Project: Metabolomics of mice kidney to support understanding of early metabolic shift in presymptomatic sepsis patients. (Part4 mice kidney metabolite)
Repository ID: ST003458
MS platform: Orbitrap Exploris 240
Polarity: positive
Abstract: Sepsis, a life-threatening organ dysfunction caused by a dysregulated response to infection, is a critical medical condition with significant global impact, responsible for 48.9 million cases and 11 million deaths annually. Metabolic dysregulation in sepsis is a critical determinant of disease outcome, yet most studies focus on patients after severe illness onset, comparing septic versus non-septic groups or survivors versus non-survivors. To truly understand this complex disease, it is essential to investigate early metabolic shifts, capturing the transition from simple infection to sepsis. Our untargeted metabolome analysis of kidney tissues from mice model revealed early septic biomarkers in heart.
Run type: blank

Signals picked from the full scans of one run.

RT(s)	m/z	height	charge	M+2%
351	181.072	3.3e4	-	-
351	132.066	2.9e4	-	-
351	90.948	2.3e4	-	-
352	104.963	2.0e5	-	-
352	79.956	4.8e4	-	-
352	467.801	3.8e4	-	-
352	115.039	3.7e4	-	-
352	470.812	3.5e4	-	-
352	85.101	2.5e4	-	-
353	252.109	1.7e5	-	-
353	517.778	4.0e4	-	-
353	481.817	2.5e4	-	-
353	312.181	4.5e4	-	-
353	264.159	2.6e4	-	-
353	131.950	2.3e4	-	-
354	363.790	4.2e4	-	-
354	118.943	3.0e4	-	-
355	269.160	3.8e5	1	-
355	270.155	1.4e5	-	-
355	235.118	4.6e4	-	-
355	207.123	4.3e4	-	-
355	81.053	3.6e4	-	-
355	381.800	3.3e4	-	-
355	155.070	2.7e4	-	-
355	209.128	2.6e4	-	-
356	422.804	2.9e4	-	-
356	160.097	2.4e4	-	-
356	159.102	3.4e5	-	-
356	258.170	2.0e5	-	-
356	85.065	9.9e4	-	-
356	71.049	7.4e4	-	-
356	127.075	4.8e4	-	-
356	295.891	3.3e4	-	-
356	495.741	2.2e4	-	-
358	344.228	3.5e5	-	-
358	142.086	5.0e4	-	-
358	93.070	2.5e4	-	-
358	144.102	6.3e4	-	-
358	199.108	5.8e4	-	-
358	281.899	4.4e4	-	-
